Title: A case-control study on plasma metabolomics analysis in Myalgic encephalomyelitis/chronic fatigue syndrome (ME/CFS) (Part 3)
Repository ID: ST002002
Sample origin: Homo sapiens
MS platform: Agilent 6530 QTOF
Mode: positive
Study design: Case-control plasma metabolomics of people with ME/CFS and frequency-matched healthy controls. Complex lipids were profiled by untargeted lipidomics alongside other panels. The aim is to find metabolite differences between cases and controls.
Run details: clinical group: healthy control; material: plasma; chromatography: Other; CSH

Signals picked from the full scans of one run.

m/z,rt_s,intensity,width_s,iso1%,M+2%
974.813,608,6.7e3,9,-,-
972.826,608,4.8e3,4,-,-
906.756,608,4.7e3,6,-,-
1053.595,608,3.3e3,6,49,42
165.112,608,2.8e3,11,-,-
664.461,608,2.3e3,14,-,-
195.123,608,4.0e3,17,-,-
230.139,608,3.8e3,13,-,-
762.698,608,2.7e3,4,-,-
205.187,608,2.6e3,29,-,-
881.756,608,2.6e3,4,-,-
1051.600,608,2.4e3,7,98,-
995.641,608,2.4e3,6,74,-
913.794,609,9.1e3,6,-,-
961.700,609,5.4e3,7,64,59
242.121,609,5.1e3,11,-,-
214.088,609,2.8e3,7,-,-
252.228,609,2.7e3,5,-,-
880.736,609,8.6e3,6,-,-
919.715,609,6.2e3,6,76,35
1021.657,609,2.3e3,4,-,-
675.596,610,2.6e3,2,-,-
1042.926,610,2.5e3,3,59,-
140.120,610,2.1e3,4,-,-
381.284,611,4.0e3,14,-,-
368.271,611,3.9e3,8,-,-
230.137,611,2.9e3,7,-,-
304.305,611,2.1e3,6,-,-
910.784,611,7.2e3,8,57,-
711.547,611,4.5e3,8,61,-
782.725,611,2.5e3,4,-,-
1368.154,612,5.1e3,6,112,65
252.226,612,3.2e3,13,-,-
1041.939,612,2.7e3,3,78,-
808.739,612,6.1e3,5,78,-
953.764,612,5.9e3,6,-,-
985.889,612,3.9e3,10,-,-
450.349,612,2.7e3,16,-,-
965.830,612,2.7e3,7,-,-
778.603,612,2.7e3,7,-,-
732.664,613,8.0e3,6,69,-
480.394,613,7.8e3,18,-,-
975.814,613,7.5e3,10,-,-
978.844,613,3.6e3,6,-,-
393.288,613,3.4e3,9,-,-
778.589,613,2.9e3,12,-,-
134.101,613,2.3e3,9,-,-
746.681,613,8.7e3,5,63,-
592.956,613,3.6e3,6,-,-
154.123,613,2.8e3,4,-,-
959.890,613,2.3e3,6,-,-
494.404,613,2.3e3,4,-,-
990.839,613,2.2e3,6,60,-
1032.892,614,6.2e3,5,84,-
979.842,614,3.6e3,2,-,-
964.824,614,3.3e3,5,-,-
592.947,614,2.5e3,5,-,-
255.237,615,7.4e3,6,-,-
924.015,615,3.0e3,8,-,-
269.251,615,2.9e3,3,-,-
839.705,615,2.6e3,7,-,-
906.837,615,2.5e3,5,-,-
390.284,615,3.6e3,21,-,-
254.823,615,3.2e3,9,-,-
523.880,615,2.6e3,12,-,-
159.026,615,2.3e3,3,-,-
242.226,616,3.9e3,7,-,-
559.952,616,3.6e3,14,-,-
919.846,616,3.6e3,8,-,-
258.097,616,3.1e3,6,-,-
876.799,616,2.3e3,4,-,-
867.729,616,2.2e3,3,-,-
548.927,616,3.1e3,34,-,-
272.261,616,3.1e3,4,-,-
566.945,617,3.7e3,29,-,-
256.819,617,3.2e3,6,-,-
904.816,617,7.4e3,2,-,-
532.901,617,5.7e3,137,-,-
153.137,617,4.3e3,19,-,-
863.776,617,4.1e3,6,-,-
752.564,617,3.2e3,36,-,-
548.930,617,3.0e3,9,-,-
200.075,617,2.3e3,7,-,-
250.989,617,2.2e3,4,-,-
946.864,618,5.7e3,6,30,-
136.069,618,3.0e3,15,-,-
214.087,618,2.2e3,9,-,-
267.254,618,5.6e3,9,-,-
242.223,618,3.8e3,3,-,-
198.183,618,2.3e3,9,-,-
865.724,619,8.4e3,6,-,-
453.229,619,6.4e3,10,-,-
928.824,619,5.6e3,5,-,-
866.743,619,4.8e3,5,-,-
800.726,619,3.4e3,3,52,-
230.138,619,2.5e3,3,-,-
933.862,619,2.3e3,4,-,-
265.144,619,2.2e3,4,-,-
440.216,619,3.6e3,13,-,-
238.209,619,3.6e3,23,-,-
242.123,619,3.2e3,4,-,-
592.952,619,2.7e3,5,-,-
126.106,619,2.4e3,8,-,-
786.716,619,2.3e3,3,60,-
166.101,619,2.1e3,3,-,-
972.880,620,2.7e3,8,-,-
1020.892,620,6.5e3,6,76,29
435.320,620,4.5e3,14,-,-
683.649,620,2.8e3,3,49,-
533.905,620,2.6e3,23,-,-
167.149,620,2.5e3,2,-,-
520.887,620,2.3e3,8,50,-
301.289,620,2.2e3,6,-,-
724.696,621,8.9e3,3,62,19
913.798,621,6.5e3,9,-,-
980.860,621,6.0e3,16,62,-
955.834,621,5.7e3,6,-,-
1268.119,621,5.2e3,3,99,-
645.556,621,4.0e3,3,-,-
696.661,621,3.9e3,3,-,-
682.648,621,3.5e3,4,-,-
1034.907,621,3.4e3,4,61,39
997.884,621,3.1e3,6,-,-
967.847,621,2.6e3,9,-,-
891.745,621,5.5e3,6,-,-
997.896,621,2.7e3,4,-,-
302.145,622,4.6e3,9,-,-
196.865,622,3.2e3,7,-,-
323.196,622,2.7e3,5,-,-
1294.140,622,7.2e3,4,97,52
413.266,622,6.9e3,4,-,-
352.248,622,6.4e3,17,-,-
912.792,622,4.9e3,9,-,-
506.415,622,2.3e3,3,-,-
381.283,623,3.8e3,10,-,-
368.272,623,3.7e3,6,-,-
140.903,623,2.8e3,14,-,-
368.268,623,3.0e3,4,-,-
140.126,624,2.2e3,7,-,-
674.584,624,8.5e3,6,-,-
845.449,624,4.5e3,5,-,-
936.800,624,4.1e3,7,71,-
848.459,624,3.1e3,4,-,-
300.189,624,3.1e3,2,-,-
150.026,625,5.6e3,7,-,-
243.211,625,3.1e3,6,-,-
219.208,625,2.9e3,6,-,-
151.098,625,2.3e3,11,-,-
134.098,625,2.3e3,2,-,-
907.849,625,6.0e3,3,44,-
731.529,626,5.9e3,6,55,-
688.548,626,5.2e3,5,-,-
255.233,626,4.6e3,4,-,-
847.449,626,4.5e3,5,-,-
230.140,626,4.2e3,16,-,-
283.261,626,3.9e3,23,-,-
550.627,626,3.6e3,57,-,-
161.131,626,3.2e3,5,-,-
313.289,626,2.5e3,7,-,-
675.583,626,2.1e3,5,-,-
663.453,626,8.4e3,8,49,-
730.536,626,7.5e3,6,-,-
695.641,626,7.3e3,7,-,-
386.376,626,3.6e3,6,-,-
270.023,626,2.9e3,5,-,-
864.799,627,3.0e3,5,71,-
136.065,627,2.8e3,4,-,-
242.120,627,5.9e3,13,-,-
911.685,627,4.2e3,6,-,-
178.123,627,2.9e3,3,-,-
257.228,627,2.7e3,5,-,-
285.264,627,2.5e3,3,-,-
299.268,628,2.4e3,3,-,-
275.276,628,6.4e3,7,-,-
195.121,628,4.3e3,8,-,-
178.119,628,3.7e3,13,-,-
1053.619,628,3.3e3,6,68,-
922.841,628,3.0e3,5,-,-
1684.457,628,2.7e3,4,125,-
889.799,629,7.2e3,7,-,-
697.588,629,6.2e3,4,51,-
976.831,629,6.0e3,13,91,60
940.700,629,4.5e3,7,-,-
995.655,629,4.0e3,7,-,-
272.261,629,2.8e3,5,-,-
300.148,629,7.0e3,6,-,-
772.682,629,5.3e3,8,49,-
194.118,629,4.7e3,13,-,-
302.142,629,3.4e3,4,-,-
239.148,629,2.5e3,8,-,-
165.113,630,2.9e3,7,-,-
506.413,630,2.3e3,5,-,-
228.105,631,5.2e3,80,-,-
195.125,631,4.5e3,3,-,-
939.807,631,3.7e3,8,-,-
924.015,631,2.8e3,14,-,-
857.759,631,2.4e3,5,68,-
997.658,631,3.8e3,7,-,-
941.819,632,6.9e3,6,-,-
908.771,632,6.4e3,6,-,-
912.803,632,5.9e3,9,-,-
922.739,632,5.8e3,7,-,-
258.101,632,3.4e3,2,-,-
979.836,632,3.2e3,10,-,-
955.795,632,2.9e3,7,-,-
968.846,632,2.8e3,2,-,-
601.515,632,2.4e3,4,-,-
935.878,632,2.3e3,3,-,-
1003.840,632,2.2e3,5,72,-
607.974,632,2.2e3,3,-,-
939.702,632,9.1e3,6,-,-
963.717,632,7.6e3,6,90,72
941.829,632,7.0e3,5,-,-
1055.619,632,3.5e3,7,47,-
566.949,632,3.0e3,6,-,-
214.088,632,2.9e3,4,-,-
269.248,632,2.7e3,5,-,-
1021.681,632,2.2e3,6,65,96
1003.829,632,2.2e3,5,74,-
883.760,633,3.2e3,7,-,-
381.284,633,3.9e3,24,-,-
368.271,633,3.5e3,11,-,-
913.803,634,4.3e3,10,-,-
778.591,634,2.5e3,25,-,-
252.229,634,3.1e3,3,-,-
238.210,635,3.3e3,6,-,-
390.283,635,3.2e3,6,-,-
272.259,635,3.1e3,3,-,-
559.949,636,4.6e3,19,-,-
383.358,636,2.5e3,3,-,-
736.695,636,4.9e3,13,-,-
708.661,636,2.2e3,5,-,-
982.876,637,5.8e3,8,56,-
236.167,637,4.7e3,37,-,-
810.751,637,3.2e3,11,-,-
931.805,637,7.7e3,8,-,-
200.075,637,2.7e3,1,-,-
544.921,637,2.4e3,17,-,-
205.185,637,2.2e3,3,-,-
370.352,638,7.2e3,6,-,-
838.778,638,4.4e3,7,-,-
1020.891,638,3.6e3,8,79,-
435.319,638,3.5e3,7,-,-
198.859,638,2.5e3,6,-,-
750.709,638,5.7e3,12,66,-
680.635,638,4.1e3,6,61,-
138.906,638,3.5e3,16,-,-
1034.904,638,2.8e3,10,-,-
188.056,639,5.3e3,19,-,-
230.140,639,3.0e3,8,-,-
135.084,639,6.5e3,72,-,-
138.126,639,3.9e3,19,-,-
252.227,639,3.8e3,12,-,-
738.709,639,3.1e3,7,45,-
654.620,639,3.0e3,6,59,-
737.691,639,2.4e3,5,-,-
467.241,639,2.3e3,4,-,-
198.179,639,2.2e3,7,-,-
957.842,640,4.3e3,4,-,-
390.286,640,3.3e3,4,-,-
894.783,640,3.0e3,2,-,-
842.748,640,2.4e3,4,-,-
724.693,640,2.3e3,6,-,-
867.744,640,7.4e3,7,61,-
920.862,640,7.4e3,6,-,-
535.911,640,4.6e3,25,40,-
1036.923,640,3.5e3,10,-,-
136.068,640,3.3e3,11,-,-
414.267,640,2.7e3,9,-,-
242.225,641,4.6e3,10,-,-
134.099,641,2.6e3,20,-,-
256.820,642,3.9e3,14,-,-
895.761,642,3.1e3,3,-,-
352.108,642,2.1e3,14,-,-
1037.940,642,2.1e3,3,-,-
1022.908,642,6.1e3,11,70,-
893.759,643,8.1e3,8,-,-
199.169,643,2.8e3,8,-,-
254.823,643,2.4e3,16,-,-
194.115,643,2.5e3,3,-,-
199.174,644,3.5e3,11,-,-
914.817,644,6.7e3,11,-,-
187.060,644,6.0e3,19,-,-
238.211,644,3.3e3,13,-,-
1024.920,644,2.5e3,7,-,-
281.165,644,2.4e3,3,-,-
167.152,644,2.3e3,7,-,-
214.089,644,2.2e3,5,-,-
302.145,645,4.2e3,14,-,-
979.847,645,3.8e3,15,67,-
1037.927,645,3.2e3,4,-,-
390.282,645,3.2e3,4,-,-
533.908,645,3.1e3,19,37,-
196.864,645,2.4e3,15,-,-
520.884,645,2.2e3,13,-,-
353.250,645,2.2e3,4,-,-
267.254,645,6.4e3,17,-,-
908.860,645,4.9e3,4,-,-
338.092,645,4.7e3,5,-,-
194.118,645,4.2e3,22,-,-
533.903,645,2.9e3,5,39,-
200.074,645,2.7e3,10,-,-
198.861,645,2.6e3,12,-,-
453.228,646,7.9e3,14,-,-
242.223,646,4.9e3,7,-,-
909.861,646,4.8e3,5,-,-
435.320,646,4.5e3,7,-,-
217.102,646,2.3e3,7,-,-
197.177,646,8.7e3,18,-,-
694.648,646,4.0e3,5,-,-
254.242,646,3.1e3,18,-,-
983.881,647,3.5e3,3,-,-
968.858,647,4.1e3,4,71,-
136.064,647,3.5e3,6,-,-
195.125,647,2.9e3,3,-,-
302.150,647,2.6e3,4,-,-
228.108,648,3.8e3,6,-,-
999.912,648,2.7e3,17,-,-
159.033,648,2.2e3,3,-,-
606.974,648,3.7e3,21,50,-
150.026,648,2.5e3,6,-,-
140.903,648,2.4e3,7,-,-
893.836,649,5.3e3,7,-,-
550.630,649,3.4e3,16,-,-
748.043,649,2.9e3,10,-,-
368.268,650,3.1e3,7,-,-
272.261,650,3.0e3,6,-,-
858.751,650,2.7e3,2,-,-
494.407,650,2.4e3,32,-,-
829.730,650,2.4e3,7,-,-
999.677,651,3.2e3,6,-,-
465.376,651,2.3e3,9,-,-
1058.640,651,2.1e3,7,73,-
936.888,651,8.7e3,7,-,-
195.121,651,4.4e3,22,-,-
664.456,651,3.3e3,2,-,-
281.168,651,3.1e3,4,-,-
606.980,651,2.6e3,6,-,-
924.864,651,2.2e3,3,-,-
300.149,652,7.1e3,6,-,-
899.737,652,4.6e3,7,-,-
258.101,652,3.9e3,4,-,-
435.325,652,2.4e3,3,-,-
243.208,652,2.3e3,6,-,-
859.772,652,2.1e3,6,60,-
413.271,652,4.8e3,2,-,-
942.723,652,4.0e3,6,-,-
871.718,652,3.8e3,7,-,-
577.524,652,3.3e3,4,-,-
980.847,652,2.5e3,7,-,-
195.125,653,3.9e3,5,-,-
997.679,653,3.5e3,8,63,-
577.519,653,2.8e3,6,-,-
913.709,653,2.4e3,4,-,-
1022.963,653,2.3e3,5,-,-
943.848,653,8.5e3,6,-,-
923.751,653,8.2e3,8,-,-
892.830,653,8.1e3,7,-,-
965.734,653,7.3e3,6,71,-
300.146,653,6.4e3,11,-,-
989.924,653,6.0e3,8,-,-
854.803,653,5.6e3,6,-,-
663.458,653,5.6e3,11,53,-
188.055,653,5.2e3,68,-,-
910.786,653,5.1e3,8,38,-
968.768,653,3.8e3,4,-,-
603.535,653,2.5e3,7,-,-
1000.681,653,2.4e3,6,-,-
969.795,653,2.2e3,6,-,-
941.724,654,7.0e3,7,-,-
206.090,654,5.6e3,19,-,-
925.763,654,2.4e3,4,-,-
955.846,654,7.5e3,8,-,-
1057.635,654,3.4e3,7,-,-
205.188,654,2.9e3,25,-,-
1083.651,654,2.5e3,4,-,-
913.879,654,2.3e3,7,-,-
386.378,654,2.2e3,6,-,-
242.121,655,5.6e3,10,-,-
281.166,655,4.0e3,4,-,-
390.285,655,3.8e3,38,-,-
967.742,655,3.7e3,8,-,-
666.621,655,3.0e3,7,-,-
1023.686,655,2.7e3,3,-,-
1055.637,655,2.5e3,7,-,-
261.147,655,2.2e3,4,-,-
642.618,655,6.6e3,6,46,-
255.233,655,5.5e3,4,-,-
350.255,655,4.2e3,4,-,-
651.609,655,4.0e3,6,-,-
1272.159,656,7.4e3,6,-,-
393.290,656,5.3e3,8,-,-
696.657,656,2.9e3,4,-,-
725.698,656,2.6e3,8,-,-
506.413,656,2.2e3,8,-,-
151.097,656,2.1e3,19,-,-
954.838,656,8.5e3,22,-,-
413.266,656,7.6e3,5,33,-
381.285,656,4.7e3,12,-,-
258.097,656,3.6e3,4,-,-
